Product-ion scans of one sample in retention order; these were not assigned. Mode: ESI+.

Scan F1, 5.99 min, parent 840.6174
#m/e;int
782.5677;100
184.0732;23

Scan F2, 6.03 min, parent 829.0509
#m/e;int
829.0510;20
770.4801;17
769.4763;85
646.4872;15
645.4833;100
623.5011;10
146.9817;4

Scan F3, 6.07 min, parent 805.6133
#m/e;int
805.6179;100
782.5682;4
746.4764;3
622.4847;2
184.0726;28

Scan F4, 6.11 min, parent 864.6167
#m/e;int
864.6208;20
806.5684;100
184.0733;10

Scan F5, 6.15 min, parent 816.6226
#m/e;int
808.5703;10
807.5714;11
806.5626;5
783.5682;18
782.5645;21
758.5643;100
184.0724;34

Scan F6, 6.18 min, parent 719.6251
#m/e;int
701.5847;5
186.0779;14
185.0764;34
184.0732;100

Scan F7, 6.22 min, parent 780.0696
#m/e;int
760.5715;47
759.5707;100
758.5674;64
721.4734;7
597.4825;6
185.0759;5
184.0729;44

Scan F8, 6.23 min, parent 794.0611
#m/e;int
794.0516;41
783.5706;88
782.5671;100
781.5579;12
780.5482;14
759.5721;22
758.5721;19
745.4731;15
621.4841;18
184.0732;81

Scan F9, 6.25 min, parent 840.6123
#m/e;int
840.6141;22
782.5680;100
184.0728;11

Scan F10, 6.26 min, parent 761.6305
#m/e;int
759.1418;6
187.0806;6
186.0779;41
185.0763;52
184.0732;100

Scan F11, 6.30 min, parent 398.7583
#m/e;int
398.7603;35
319.1937;100
295.1927;9

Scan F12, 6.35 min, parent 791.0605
#m/e;int
784.5820;56
782.5707;79
758.5679;70
650.5123;45
649.5179;57
504.3410;17
503.3268;18
502.3248;32
478.3282;12
184.0719;100

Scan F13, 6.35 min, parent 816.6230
#m/e;int
758.5655;100
184.0719;14

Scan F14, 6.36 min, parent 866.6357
#m/e;int
866.6312;28
808.5808;100
184.0726;11

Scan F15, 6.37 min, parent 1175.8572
#m/e;int
1175.8444;54
809.5840;32
808.5795;68
807.5682;13
785.5871;60
784.5795;100
782.5671;22
759.5644;31
758.5656;57
184.0724;13

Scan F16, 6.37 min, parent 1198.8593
#m/e;int
1198.8477;100
831.5657;11
830.5631;16
808.5835;25
807.5626;19
806.5625;39
804.5490;7
784.5807;12
780.5450;10
758.5647;7

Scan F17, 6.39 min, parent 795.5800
#m/e;int
795.5715;100
784.5840;34
778.5552;15
747.4890;4
579.5322;98
184.0733;15

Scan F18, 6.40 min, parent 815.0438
#m/e;int
815.0490;100
808.5839;6
807.5861;11
807.5383;7
806.5901;6
806.5641;13
784.5816;8
527.3252;5
503.3407;6
184.0716;12

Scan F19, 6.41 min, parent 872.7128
#m/e;int
785.5825;100
784.5788;12
184.0729;9

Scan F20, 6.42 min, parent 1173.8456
#m/e;int
1173.8395;100
808.5754;21
806.5620;20
784.5824;23
782.5632;19
781.5479;17
780.5441;33
759.5710;13
758.5638;30
746.5594;12

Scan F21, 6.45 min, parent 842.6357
#m/e;int
784.5832;100
783.4871;11
659.4987;8
184.0732;12

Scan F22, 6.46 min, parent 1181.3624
#m/e;int
1181.3463;100
808.5861;25
796.5760;5
785.5874;11
784.5858;19
759.5553;5
758.5605;17
746.5698;7
734.5613;5
184.0738;9

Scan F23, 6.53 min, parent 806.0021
#m/e;int
798.6004;16
797.5900;34
796.5867;23
786.5870;35
785.5847;93
784.5770;100
747.4912;8
746.4833;8
623.4949;9
184.0734;71

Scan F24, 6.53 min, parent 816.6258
#m/e;int
808.5833;17
806.5731;4
758.5665;94
757.5088;4
550.3354;5
184.0733;100

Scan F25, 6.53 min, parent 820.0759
#m/e;int
820.0735;36
809.5906;66
808.5827;83
807.5761;9
771.4898;19
760.5061;6
760.4789;6
647.5092;9
636.5053;20
184.0736;100

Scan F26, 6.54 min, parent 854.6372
#m/e;int
854.6364;27
796.5851;100
184.0733;11

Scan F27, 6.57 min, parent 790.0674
#m/e;int
790.0719;100
785.5853;39
784.5787;27
783.5695;36
782.5527;24
773.5813;29
772.5842;42
766.5664;22
760.5833;23
184.0733;65

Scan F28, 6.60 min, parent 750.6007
#m/e;int
609.5218;100
387.2881;5
184.0733;39

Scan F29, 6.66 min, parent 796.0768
#m/e;int
796.0698;6
782.5650;4
760.5850;6
185.0766;11
184.0729;100

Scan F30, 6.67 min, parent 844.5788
#m/e;int
844.5894;100
837.6106;6
836.6070;15
835.6032;14
834.5981;8
786.5960;14
785.5119;6
761.5861;72
760.5829;10
184.0728;15

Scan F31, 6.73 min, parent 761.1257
#m/e;int
185.0755;5
184.0725;100
124.9999;5

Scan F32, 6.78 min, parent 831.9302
#m/e;int
812.6048;37
811.5985;100
810.5953;74
184.0725;34

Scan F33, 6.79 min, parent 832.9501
#m/e;int
813.6080;5
812.6108;6
811.6050;8
810.6056;6
773.5056;56
649.5089;100
627.5338;6
184.0731;6

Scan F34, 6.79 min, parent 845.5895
#m/e;int
834.5867;5
787.6045;100
786.6092;9
184.0749;16

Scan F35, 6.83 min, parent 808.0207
#m/e;int
788.6044;47
787.6018;100
786.5967;71
185.0755;5
184.0733;40

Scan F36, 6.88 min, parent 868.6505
#m/e;int
868.6508;25
810.6003;100
184.0730;10

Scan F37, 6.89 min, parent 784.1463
#m/e;int
185.0768;5
184.0733;100

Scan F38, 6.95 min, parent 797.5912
#m/e;int
786.5970;100
749.5104;14
656.5609;4
628.5367;10
625.5157;10
184.0735;81

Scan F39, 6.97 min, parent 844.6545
#m/e;int
844.6501;22
786.5980;100
184.0736;10

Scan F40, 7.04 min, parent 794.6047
#m/e;int
794.5965;100
653.5475;30
184.0732;12

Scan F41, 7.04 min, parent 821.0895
#m/e;int
821.0794;79
814.6205;19
813.6155;20
812.6126;71
811.6031;43
810.5891;27
809.5774;79
808.5842;97
773.5035;23
184.0723;100

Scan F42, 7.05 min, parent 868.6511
#m/e;int
868.6475;31
810.5971;100
184.0728;10

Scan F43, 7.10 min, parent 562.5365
#m/e;int
562.5422;95
545.4525;7
527.4433;19
517.4614;100
201.0913;5
195.1223;23
133.0850;5

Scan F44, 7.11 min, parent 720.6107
#m/e;int
579.5344;100
184.0733;32

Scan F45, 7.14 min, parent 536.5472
#m/e;int
534.8290;6
518.5212;26
284.2836;10
283.2814;14
282.2796;7
266.2752;55
265.2714;100
264.2681;48
254.2721;6
253.2723;12

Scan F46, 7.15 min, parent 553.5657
#m/e;int
535.5264;100
517.5168;17
505.5162;4
283.2827;9
282.2791;7
265.2721;57
264.2684;53
253.2720;6
252.2682;6

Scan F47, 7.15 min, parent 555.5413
#m/e;int
555.5435;26
537.5323;100
535.5295;7
519.5236;7
267.2779;8
266.2739;18
265.2734;26
264.2674;15

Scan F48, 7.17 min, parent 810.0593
#m/e;int
807.6223;13
787.6044;5
785.6534;12
785.5833;13
784.5872;28
750.5453;5
750.5068;14
726.5314;5
626.5194;14
184.0735;100

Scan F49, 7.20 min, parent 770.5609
#m/e;int
629.5485;100
184.0728;31

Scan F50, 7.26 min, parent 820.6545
#m/e;int
762.5995;100
184.0735;21

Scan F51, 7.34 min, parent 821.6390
#m/e;int
810.5949;8
763.6030;100
762.5969;12
720.5568;4
579.5338;5
184.0737;24

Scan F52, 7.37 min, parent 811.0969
#m/e;int
811.0999;23
788.6121;19
752.5270;11
751.5219;39
628.5363;7
627.5312;32
605.5487;10
184.0731;100
146.9818;5

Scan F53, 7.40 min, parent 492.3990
#m/e;int
492.4033;61
475.2967;28
419.2301;20
391.2735;5
363.1707;20
307.1163;9
251.0426;6
102.1285;100
101.1072;5
100.1166;5

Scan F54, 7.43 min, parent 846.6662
#m/e;int
846.6646;23
788.6134;100
184.0725;10

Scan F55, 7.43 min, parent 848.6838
#m/e;int
790.6213;100
789.6172;11
789.5345;8
665.5469;5
184.0726;20

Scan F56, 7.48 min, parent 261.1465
#m/e;int
243.1384;23
220.0917;50
177.0861;19
160.0373;34
141.0404;29
141.0077;46
99.9760;31
98.9755;100
88.1117;27
83.0004;18

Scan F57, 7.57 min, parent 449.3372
#m/e;int
449.3369;100
419.3118;28
410.3058;8
222.0179;3
162.9480;3
59.0633;71

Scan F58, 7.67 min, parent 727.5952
#m/e;int
727.5961;100
710.5750;3
692.5467;2
686.4722;2
686.4472;3
686.4313;2
642.5215;1
337.2346;1
59.0861;1
59.0628;14

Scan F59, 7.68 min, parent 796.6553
#m/e;int
778.6522;100
737.5508;7
634.6177;6
616.5965;50
598.5908;12
264.2668;4
262.2520;19
184.0723;16

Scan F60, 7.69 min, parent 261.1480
#m/e;int
201.0902;44
201.0509;39
160.0366;52
159.0330;9
158.9930;17
141.0093;16
109.1038;22
99.9815;41
98.9759;100

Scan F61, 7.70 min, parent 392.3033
#m/e;int
280.1617;8
279.1584;5
168.0370;7
167.0336;13
150.0268;52
149.0234;100

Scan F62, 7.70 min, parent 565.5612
#m/e;int
565.5666;100
548.4133;1
548.3781;4
327.3407;9
310.3116;20
309.3456;1
309.3227;7
299.3087;6
282.2769;18
281.2939;6

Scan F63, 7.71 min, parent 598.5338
#m/e;int
598.5365;46
563.5026;100
339.2882;27
325.2740;14
313.2747;22
299.2590;22

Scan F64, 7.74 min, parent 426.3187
#m/e;int
426.3175;100
417.3148;13
409.2992;1
404.3191;2
374.3730;1
264.2669;10
222.0188;4
184.0718;1
162.9464;12
86.0975;1

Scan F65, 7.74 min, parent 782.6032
#m/e;int
723.4880;5
641.5831;100
184.0724;52

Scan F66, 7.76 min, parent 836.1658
#m/e;int
836.1634;16
777.5908;21
776.5883;100
653.6001;13
652.5969;79

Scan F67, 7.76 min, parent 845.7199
#m/e;int
787.6653;100
787.5867;11
184.0727;21

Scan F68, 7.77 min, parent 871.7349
#m/e;int
871.7320;18
813.6818;100
184.0724;15

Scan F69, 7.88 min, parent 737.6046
#m/e;int
702.5788;53
702.5451;42
684.5637;47
677.5132;42
620.5602;80
579.5359;80
464.3455;60
432.2872;66
370.3661;100
369.3411;37

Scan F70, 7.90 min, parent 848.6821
#m/e;int
790.6300;100
184.0726;16

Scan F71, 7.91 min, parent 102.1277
#m/e;int
102.1296;100
74.0983;3
60.0844;39
60.0480;46
58.0679;4

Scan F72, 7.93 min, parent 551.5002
#m/e;int
551.5014;100
296.2976;1
284.2967;17
256.2626;16
239.2382;2
123.1186;1

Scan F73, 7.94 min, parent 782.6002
#m/e;int
723.4908;14
641.5852;100
599.5005;9
577.5167;4
184.0727;54

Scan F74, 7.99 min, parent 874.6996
#m/e;int
816.6462;100
787.6054;16
184.0728;13

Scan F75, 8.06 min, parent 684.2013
#m/e;int
684.2012;100
429.0871;30
400.9832;3
355.0682;12
341.0169;20
295.1036;1
281.0499;3
266.9989;2
221.0834;6
207.0312;3

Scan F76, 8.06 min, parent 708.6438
#m/e;int
708.6509;100
690.6577;9
663.4524;20
621.5957;6
607.3926;37
603.5891;16
551.3532;10
551.3279;16
551.3112;6
88.1136;77

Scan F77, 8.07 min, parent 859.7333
#m/e;int
859.7331;41
801.6817;100
184.0729;15

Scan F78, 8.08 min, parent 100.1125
#m/e;int
100.1145;80
83.0874;68
58.0675;6
55.0576;100

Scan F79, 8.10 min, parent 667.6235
#m/e;int
650.5873;5
649.6323;57
632.5638;16
631.6171;5
370.3496;5
341.3000;5
312.2980;75
311.2949;100
283.2829;6

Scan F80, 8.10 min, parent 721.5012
#m/e;int
721.5004;100
622.5997;2
580.5372;23
579.5271;3
370.3576;7
369.3445;4
184.0726;3
101.1150;2
100.1117;5
59.0637;4

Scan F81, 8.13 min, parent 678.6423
#m/e;int
678.6511;100
661.4349;9
660.6443;9
660.6118;9
643.5505;16
580.5489;10
369.3531;24
293.1800;8
280.2560;7
59.0633;9

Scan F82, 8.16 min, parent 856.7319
#m/e;int
824.6806;11
797.5087;100
796.5474;23
791.5572;36
773.5381;23
761.5020;42
694.6696;59
676.6497;14
673.5171;79
184.0727;17

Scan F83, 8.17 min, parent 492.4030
#m/e;int
492.4031;62
475.4131;36
475.2937;5
419.3507;39
363.1701;5
167.0697;10
163.1119;5
149.0598;22
107.0490;14
102.1284;100

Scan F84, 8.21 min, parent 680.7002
#m/e;int
680.7010;43
663.4478;100
607.3878;30
551.3261;21
495.2633;19
88.1146;7

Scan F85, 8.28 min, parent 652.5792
#m/e;int
635.5589;9
634.6360;63
617.5497;100
616.6256;7
355.3204;11
353.3044;29
339.2903;31
337.2709;8
265.2719;11
264.2692;7

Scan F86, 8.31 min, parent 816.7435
#m/e;int
814.0924;9
798.6931;21
185.0757;38
184.0727;100
124.9998;6

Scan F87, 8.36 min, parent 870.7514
#m/e;int
870.7436;100
812.7018;2
812.6031;8
794.6860;11
783.5643;1
632.6335;4
614.6138;1
264.2668;1
184.0733;2
59.0629;2

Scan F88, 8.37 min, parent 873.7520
#m/e;int
815.6970;100
786.5972;17
184.0724;16

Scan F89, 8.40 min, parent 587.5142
#m/e;int
587.5145;100
578.4222;2
570.5204;2
570.4473;4
570.4237;5
552.5057;19
313.2761;2
265.2737;13
264.2693;16
59.0624;21

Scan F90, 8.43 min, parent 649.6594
#m/e;int
631.6196;100
613.6096;15
282.2790;5
265.2715;23
264.2682;29

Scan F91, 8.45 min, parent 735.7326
#m/e;int
735.7317;100
648.6272;9
630.6146;19
612.6076;1
264.2679;3
88.1134;30

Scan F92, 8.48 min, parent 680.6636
#m/e;int
680.6635;100
663.4534;100
662.6415;8
607.3896;25
551.3267;20
495.2641;15
439.2048;5
369.3523;6
59.0629;7

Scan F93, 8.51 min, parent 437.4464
#m/e;int
437.4468;64
392.2881;97
391.2799;24
377.1909;20
350.3423;35
280.1585;27
256.9657;17
150.0282;38
149.0213;81
88.1120;100

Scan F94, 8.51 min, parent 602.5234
#m/e;int
585.4909;15
585.4072;18
555.2654;18
417.2593;26
416.2601;8
309.1898;9
283.2646;8
212.1221;14
212.1108;18
88.1129;100

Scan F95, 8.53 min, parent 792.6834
#m/e;int
792.6806;100
775.6183;1
603.5364;3
577.5154;2
519.4000;3
495.4070;1
493.3869;5
491.3763;1
184.0722;2
88.1128;12

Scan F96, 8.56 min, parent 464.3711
#m/e;int
464.3723;100
434.3346;79
425.3272;19
343.0204;6
264.2818;6
264.2649;7
162.9463;7
88.1144;10
74.0973;62

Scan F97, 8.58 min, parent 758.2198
#m/e;int
758.2200;100
503.1068;13
429.0890;9
415.0366;5
355.0701;5
341.0183;8
281.0506;16
221.0825;3
184.0727;4
147.0653;2

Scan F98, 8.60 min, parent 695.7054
#m/e;int
677.6611;63
659.6425;6
618.6215;7
580.5355;100
88.1124;5
59.0620;10

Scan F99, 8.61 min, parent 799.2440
#m/e;int
799.2490;100
760.5850;3
739.5670;3
661.1443;3
392.2893;38
391.2862;37
184.0729;16
149.0233;14
113.1272;3
59.0621;5

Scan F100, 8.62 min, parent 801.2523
#m/e;int
784.5526;9
741.5870;4
716.5569;4
690.6262;7
658.6172;7
526.3267;5
219.1747;20
184.0731;100
59.0641;5

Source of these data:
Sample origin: Rattus norvegicus
Time: 106 week of age
Material: plasma
Method: RP LC-QTOF
Sex: Female
Treatment: 8 weeks exercise training
Strain: high responder to training (HRT)
Project: Metabolomics Workbench ST000759 - GNPS - Age and exercise effect on metabolomics in rats
